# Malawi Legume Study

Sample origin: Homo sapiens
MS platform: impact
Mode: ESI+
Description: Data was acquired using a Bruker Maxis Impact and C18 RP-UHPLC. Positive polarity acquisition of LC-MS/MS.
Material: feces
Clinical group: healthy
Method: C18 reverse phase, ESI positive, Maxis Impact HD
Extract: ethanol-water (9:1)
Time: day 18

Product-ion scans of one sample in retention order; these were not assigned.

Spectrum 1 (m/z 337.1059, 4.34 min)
strong (>30%): 337.106
medium (5-30%): 329.185 217.084 246.921 209.015 317.092 319.182 110.102 257.141 295.079 335.229 206.999 323.650 179.004 278.147 323.106 123.078 184.016 269.900 146.997 166.081 220.034 257.073 313.115 242.113 312.095
weak (<5%): 171.110 214.811

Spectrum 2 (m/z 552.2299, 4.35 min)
strong (>30%): 529.216 413.239
medium (5-30%): 395.228 511.205 431.250 432.257 493.193 530.215 449.264 513.194 413.177 305.146 414.236 249.081 531.213 396.225 547.225 133.101 161.135 529.429 494.197 164.151 251.094 414.023 512.203
weak (<5%): 450.263 173.135 248.733

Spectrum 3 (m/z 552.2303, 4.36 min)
strong (>30%): 529.214 413.239
medium (5-30%): 493.190 395.228 511.202 431.245 530.220 512.207 531.218 190.954 513.220 414.237
weak (<5%): 547.234 201.166 449.256 270.110 136.917 529.146 299.132 353.184 356.122 419.246 269.002 432.258 148.130 285.137 530.574 468.169

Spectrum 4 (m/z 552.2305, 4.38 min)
strong (>30%): 529.213 413.236 511.203 530.222
medium (5-30%): 431.251 395.228 493.195 414.242 432.251 512.207 531.218 547.221 494.188 449.259
weak (<5%): 450.260 335.055 415.233 552.223 265.116 389.091 272.990 149.135 513.213 163.147 349.065 514.233 215.173 229.195

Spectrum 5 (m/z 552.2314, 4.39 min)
strong (>30%): 529.215 530.218 413.240
medium (5-30%): 511.205 395.226 493.194 431.248 512.206 531.216 432.254 552.223 529.157 414.239 494.203
weak (<5%): 154.931 415.240 413.183 513.206 267.091 119.084 209.089 396.229 136.922 163.150 201.164 203.176 135.116 189.167

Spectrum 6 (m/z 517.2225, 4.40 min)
strong (>30%): 142.939 517.221
medium (5-30%): 144.933 135.117 477.931 206.081 311.023 357.280 215.023 280.909 130.053 497.022 500.706 401.345 277.123 239.176 424.872
weak (<5%): 192.102 318.005 337.107 371.214 437.263 158.100 515.339 129.105 162.110 230.885 371.052

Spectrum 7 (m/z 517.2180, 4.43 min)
strong (>30%): 142.940 517.217
medium (5-30%): 490.992 497.226 483.726 202.098 357.275 220.096 481.085 143.937 176.110 269.085 431.073 170.090 142.906 331.184 424.112 482.739 241.133 489.238 354.095 355.170 162.113 277.114 84.087 206.169 266.913 497.290

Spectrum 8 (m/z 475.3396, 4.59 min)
strong (>30%): 475.340
medium (5-30%): 357.279 437.274 164.072 265.795 473.264 430.234 195.024 461.539 359.233 447.246 356.276 228.053 438.016 393.217 149.133 282.220 172.119 342.993 86.095 188.101 324.276 393.168 262.250 222.137 323.856 329.108 363.235

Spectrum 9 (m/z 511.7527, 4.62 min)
strong (>30%): 500.245 500.749 501.252
medium (5-30%): 481.091 279.043 81.069 509.382 171.015 491.238 161.029 107.084 501.764 162.921 482.079 209.781 421.966 189.020 491.737 501.175 238.028 425.086 498.246 253.021 311.027 468.285 203.021 471.126 237.028

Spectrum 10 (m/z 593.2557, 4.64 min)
strong (>30%): 180.102 343.165 303.173 301.156 591.311 344.167 124.074
medium (5-30%): 468.259 181.105 590.299 304.176 345.168 136.077 511.195 302.157 138.090 164.071 573.267 574.270 166.087 555.284 263.808 413.234 299.156 575.290 140.066 395.223 359.959

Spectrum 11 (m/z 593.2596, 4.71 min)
strong (>30%): 180.103 303.170 468.252
medium (5-30%): 343.167 301.157 591.325 344.172 304.171 124.078 181.108 469.254 466.229 164.071 467.237
weak (<5%): 122.061 302.163 511.206 285.164 232.979 551.623 137.137 541.856 333.969 232.107 444.725 212.132 407.172 553.228

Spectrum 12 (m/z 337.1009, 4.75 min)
strong (>30%): 337.105
medium (5-30%): 81.070 335.223 308.669 173.021 320.175 111.119 299.184 235.152 331.213 97.102 139.043 276.979 145.102 332.994 248.148 303.102 327.043 250.947 291.115
weak (<5%): 222.044 290.986 292.901 145.050 205.078 244.042 249.026 317.133

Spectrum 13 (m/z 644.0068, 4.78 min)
strong (>30%): 549.873 367.350 485.149 333.083 577.154 202.929 211.946 496.251 579.208 120.976 584.926 164.071 437.162 617.482 280.038 315.136 343.187 459.117 481.087 493.459 502.735 567.004 568.095 195.137 197.011 336.117 337.192 357.860

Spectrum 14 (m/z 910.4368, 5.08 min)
strong (>30%): 910.449 299.256 518.287
medium (5-30%): 220.041 764.397 705.522 868.123 868.944 155.143 519.287 472.979 519.448 500.269 601.137 907.525 617.120 765.958 338.063 421.091 572.382 263.141 317.152 487.172 522.051 734.635 807.363 822.399 897.587

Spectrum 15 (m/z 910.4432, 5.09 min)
strong (>30%): 910.441 518.285 299.255
medium (5-30%): 500.287 519.308 548.294 765.393 170.078 764.383 795.274 518.243 294.071 583.828 747.355 623.042 754.270 366.855 545.418 152.027 196.888 803.487 220.037 743.410 212.905 254.970 362.446 803.541 337.201

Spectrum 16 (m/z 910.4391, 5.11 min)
strong (>30%): 299.258 910.441 518.289
medium (5-30%): 300.266 500.275 548.299 764.385 519.285 501.286 566.315 220.036 728.360 324.082 893.436 733.498 746.378
weak (<5%): 530.294 334.151 186.078 134.059 496.204 892.415 768.987 766.056 142.022 276.060 768.689 218.046

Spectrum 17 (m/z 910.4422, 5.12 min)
strong (>30%): 910.442 299.258 518.286
medium (5-30%): 220.038 519.292 500.279 892.466 548.293 300.262 530.291 188.089 170.082 152.069 549.308 250.055
weak (<5%): 298.183 713.401 893.453 140.066 768.529 501.284 739.045 496.207 500.231 816.700 310.184 655.452 294.070

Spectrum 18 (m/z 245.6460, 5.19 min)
strong (>30%): 225.134 226.217 227.203 216.128 109.103 224.122 98.104 165.055
medium (5-30%): 147.116 93.072 144.059 188.973 238.164 81.071 85.032 91.053 95.081 170.078 204.096 159.007 185.083 234.135 180.084 243.126 159.114 229.156 243.154 85.099

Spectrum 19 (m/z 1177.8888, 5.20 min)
strong (>30%): 357.279 785.594
medium (5-30%): 358.280 786.598 375.291 376.288 749.570
weak (<5%): 275.202 195.138 359.289 787.608 247.166 768.620 359.264 393.298 243.211 785.476 202.188 263.201 284.200 415.285 187.143 201.162 257.231 339.268 120.082 235.169 786.134

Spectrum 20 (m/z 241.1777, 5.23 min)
strong (>30%): 241.180
medium (5-30%): 209.114 161.018 136.923 198.101 84.959 227.210 151.109 86.988 216.959 238.166 127.037 199.000 172.956
weak (<5%): 178.971 199.997

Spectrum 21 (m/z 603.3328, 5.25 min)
strong (>30%): 299.259
medium (5-30%): 603.335 584.320 220.034 566.308 518.291 188.091 500.282 300.257 152.072 504.502 555.730 586.316 305.090 81.032 377.972 567.297 148.130 519.261 548.329 549.238 122.062 286.019 572.033 250.049 518.983
weak (<5%): 190.231 549.288

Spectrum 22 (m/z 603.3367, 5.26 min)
strong (>30%): 299.258 188.092 518.285
medium (5-30%): 603.328 584.310 500.292 566.316 500.269 300.274 140.073 304.081 206.100 320.903 287.240 579.181 248.894 299.223 501.274 585.327 116.068 220.035 341.319 376.846 345.291 337.201 395.991 440.286 149.997

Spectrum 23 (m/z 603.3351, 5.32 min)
strong (>30%): 299.258 188.095 518.292
medium (5-30%): 584.326 566.308 603.334 300.263 500.279 548.294 585.324 519.291 567.318 220.034 294.076 224.113 189.095 152.072 584.274 341.310 440.281 549.295 568.351 249.094 235.089 134.065
weak (<5%): 291.051 313.284 489.710

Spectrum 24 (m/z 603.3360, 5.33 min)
strong (>30%): 299.260 188.093 566.309 518.287 584.320
medium (5-30%): 300.263 603.333 206.107 122.058 519.292 170.079 500.275 189.097 294.076 220.039 165.090 567.306 440.283 268.265 140.071 548.311 152.073 153.076 568.316 566.244 228.051 300.207
weak (<5%): 567.965

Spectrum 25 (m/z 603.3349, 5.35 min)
strong (>30%): 299.259 518.290 188.093 566.309
medium (5-30%): 584.321 603.330 519.293 300.268 206.102 122.059 140.067 567.312 220.036 585.330 548.309 276.078 170.084 189.094 500.274 85.029
weak (<5%): 171.086 165.091 152.069 134.059 500.214 294.076 501.278 550.258

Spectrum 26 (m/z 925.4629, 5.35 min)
strong (>30%): 313.277 532.307 925.462
medium (5-30%): 314.278 533.307 294.076 514.290 140.073 778.430 562.315 188.093 760.393 906.434 778.387 324.087 580.334 563.319 152.071 515.298 122.063 742.388 170.084 534.313 342.098 906.508
weak (<5%): 779.400 126.051 206.103

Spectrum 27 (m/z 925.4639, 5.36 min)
strong (>30%): 313.275 532.304 925.462 533.304
medium (5-30%): 314.280 514.288 562.307 906.468 220.035 188.092 140.068 152.070 760.380 534.306 907.444 294.071 122.063 134.059 922.014 563.328 580.325
weak (<5%): 544.297 170.081 250.054 315.279 141.072 779.408 206.097

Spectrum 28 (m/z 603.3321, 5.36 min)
strong (>30%): 299.259 518.285 188.092 603.333 584.317
medium (5-30%): 300.262 566.315 294.071 170.082 500.277 152.071 567.313 134.061 206.105 225.223 122.059 519.288 189.092 548.291 585.332 140.068 276.066 566.212
weak (<5%): 220.023 165.090 568.308 501.284 106.067

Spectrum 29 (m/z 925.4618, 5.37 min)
strong (>30%): 313.275 532.305 925.464
medium (5-30%): 533.310 906.440 122.060 562.318 314.277 778.410 514.301 907.465 220.039 534.299 140.070 580.325 294.075 581.336 563.316 313.241 188.090 152.074
weak (<5%): 742.366 295.081 922.013 436.274 350.155 760.401 496.208

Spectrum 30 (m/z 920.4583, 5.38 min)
strong (>30%): 313.272 532.306
medium (5-30%): 562.313 528.318 514.290 920.461 533.304 529.312 220.041 314.274 140.069 906.453 188.092 294.080 558.315 134.061 122.058 454.295 544.315 476.344 562.251 742.390 779.397
weak (<5%): 426.073 490.297 136.923 640.265 759.102

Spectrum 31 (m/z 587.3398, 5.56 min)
strong (>30%): 532.305 299.259 154.087
medium (5-30%): 533.314 136.076 300.266 234.054 587.336 502.291 550.315 514.297 190.108 172.097 568.327 308.092 551.316 534.319 515.289
weak (<5%): 343.162 552.305 558.267 152.072 137.075 188.090 463.212 299.208 346.194 532.204

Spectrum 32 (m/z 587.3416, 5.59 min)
strong (>30%): 532.306 299.259 533.309 550.314
medium (5-30%): 136.078 172.098 587.338 154.087 234.053 190.111 300.260 514.292 308.087 299.221 502.308 440.278 515.307 441.291 569.323 551.315 128.071 173.102 93.073 220.040 109.064 352.941
weak (<5%): 584.348 187.130

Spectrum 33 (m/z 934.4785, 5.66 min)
strong (>30%): 542.327 934.485
medium (5-30%): 122.060 543.328 276.063 572.329 140.072 188.090 542.223 350.151 543.226 582.264 752.391 423.006 516.713 542.269 573.529 106.068 536.233 327.660 524.313 573.372 436.189 919.459 129.103 148.038 815.538 167.064

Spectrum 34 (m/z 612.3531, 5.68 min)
strong (>30%): 313.273 188.092 532.302
medium (5-30%): 598.332 122.060 528.306 580.322 152.070 140.068 206.103 294.075 612.355 533.305 514.297 529.311 454.285 304.079 189.097 220.038 114.054 594.309
weak (<5%): 576.315 324.091 558.317 557.080 325.274 514.241 577.323

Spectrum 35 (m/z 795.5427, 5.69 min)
strong (>30%): 795.545
weak (<5%): 792.400 428.125 727.064 666.525 222.127 301.307 428.308 600.815 175.131 184.073 341.906 709.989 470.175 123.116 171.994 629.398 654.248 751.020 489.538 529.131 90.976 172.108 178.071 284.051 483.418 551.007 625.361

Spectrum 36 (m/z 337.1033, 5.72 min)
strong (>30%): 337.108
medium (5-30%): 213.958 314.284 137.132 335.088 331.219 85.101 222.137 290.033 335.209
weak (<5%): 89.055 190.957 291.280 238.121 306.087 238.853 242.994 166.029 190.010 195.120 331.186 172.955

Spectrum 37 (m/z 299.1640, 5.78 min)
strong (>30%): 299.160 270.281 282.281 254.282
medium (5-30%): 282.249 81.068 247.019 162.973 266.910 282.033 121.098 283.284 231.027 105.042 116.988 169.118 259.162 273.101 252.284 111.114 268.950 173.916 237.024 265.119

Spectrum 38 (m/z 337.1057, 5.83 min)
strong (>30%): 337.105
medium (5-30%): 319.169 213.956 293.253 98.976 249.181 109.086 272.008 97.097 123.115 230.126 285.115 95.085 154.943 135.004 290.685 160.923 237.148 99.984 295.102 192.976 194.048 207.096
weak (<5%): 189.162 269.980 319.654 281.048 234.075

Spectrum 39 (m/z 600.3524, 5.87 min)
strong (>30%): 546.319 313.274 600.349 547.327
medium (5-30%): 172.097 314.279 154.086 136.075 564.338 528.309 234.051 190.107 308.091 565.328 188.091 122.058 529.315 454.296
weak (<5%): 583.353 582.348 152.071 548.329 220.044 315.291 338.278 517.311 276.061 516.315

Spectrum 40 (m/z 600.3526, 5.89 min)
strong (>30%): 546.322 313.275 600.352
medium (5-30%): 547.323 154.087 136.076 314.280 172.097 234.054 528.308 564.339 454.288 190.110 582.335 188.087 516.310
weak (<5%): 565.335 315.296 548.324 308.092 216.045 235.059 309.093 337.280 512.658 153.071 206.099 136.933

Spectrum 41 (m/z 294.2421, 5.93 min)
strong (>30%): 294.243
medium (5-30%): 93.067 179.148 278.224 121.033 215.967 277.208 83.083 153.053 256.156 156.937 226.938 285.070 205.118 250.911 274.016 172.952 121.104 155.020 238.096 188.931
weak (<5%): 210.974 244.937 249.186 288.002 118.917 157.934 255.999

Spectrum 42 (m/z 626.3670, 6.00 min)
strong (>30%): 623.031 626.366 542.326 624.029
medium (5-30%): 608.356 188.091 590.352 543.324 573.338 591.350 122.059 572.331 541.028 594.344 206.106 339.287 276.065 555.324 154.085 622.028 340.296 152.066 592.360 269.945 542.027
weak (<5%): 226.912 109.032 140.071

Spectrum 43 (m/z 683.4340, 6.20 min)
strong (>30%): 683.433
medium (5-30%): 87.926 327.130 328.191 561.185 534.285 645.894 312.222 216.982 488.819 287.151 515.718 619.021 230.108 522.323 648.637 158.112 565.139 331.171 559.375 623.288 316.995 478.132 558.211 597.274 662.178 341.300 345.199

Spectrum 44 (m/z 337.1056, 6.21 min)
strong (>30%): 337.105
medium (5-30%): 319.314 320.315 265.275 231.915 313.200 197.988 231.116 261.032 316.024 216.980 83.087 117.054 167.050 105.944 272.108 310.172
weak (<5%): 204.135 93.070 125.022 201.017 83.023 289.053 335.214 151.114 210.043 331.213 228.866

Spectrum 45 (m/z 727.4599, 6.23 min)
strong (>30%): 727.460
medium (5-30%): 641.335 170.096
weak (<5%): 214.128 283.116 148.082 198.877 576.301 443.236 428.203 682.269 158.960 264.243 620.152 677.021 155.030 513.260 449.202 502.234 358.942 416.974 341.013 672.164 317.161 453.150 216.096 437.211 643.066

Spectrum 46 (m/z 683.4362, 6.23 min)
strong (>30%): 683.435
medium (5-30%): 597.324
weak (<5%): 380.129 203.936 457.755 650.109 279.900 330.088 138.058 186.086 341.210 521.409 170.087 527.152 171.063 287.137 363.134 621.586 174.876 200.106 230.118 505.481 665.329 570.250 609.195 215.092 337.106 394.271

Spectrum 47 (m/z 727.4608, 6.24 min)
strong (>30%): 727.464
medium (5-30%): 641.343
weak (<5%): 663.665 184.072 258.143 238.953 476.470 715.690 201.011 421.212 167.127 542.011 570.303 200.101 322.295 377.052 104.108 457.246 667.056 245.107 337.115 339.721 496.329 584.407 642.905 691.224 91.052 213.124

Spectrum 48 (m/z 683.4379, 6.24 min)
strong (>30%): 683.436
medium (5-30%): 597.325
weak (<5%): 86.091 467.912 419.242 283.130 362.755 680.554 142.059 437.193 304.159 509.222 89.061 345.230 505.266 272.154 448.738 449.086 104.105 183.058 597.941 422.217 533.066 444.005 152.069 681.383 558.292 655.196

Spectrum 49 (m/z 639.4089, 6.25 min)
strong (>30%): 639.410
weak (<5%): 580.294 350.218 172.018 554.300 416.150 527.824 577.048 427.119 440.287 303.134 310.311 606.357 529.578 552.635 276.051 469.198 514.601 262.917 341.298 636.349 131.985 214.897 256.030 277.121 287.988 301.001 463.199

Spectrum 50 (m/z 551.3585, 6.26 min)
strong (>30%): 551.356
medium (5-30%): 465.248
weak (<5%): 215.089 147.048 418.378 306.001 549.363 171.066 200.077 451.232 289.150 549.806 433.135 258.156 509.342 549.632 126.055 289.017 325.028 342.322 369.340 406.991 488.164 498.308 449.296 518.485 205.105 463.300

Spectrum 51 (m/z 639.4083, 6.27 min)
strong (>30%): 639.410
weak (<5%): 152.075 206.102 306.076 519.052 637.375 553.303 555.063 161.026 462.713 515.370 558.323 228.085 576.663 547.834 585.066 186.149 199.095 203.141 215.093 220.114 243.130 467.135 481.696 601.401 608.364 81.070 216.100
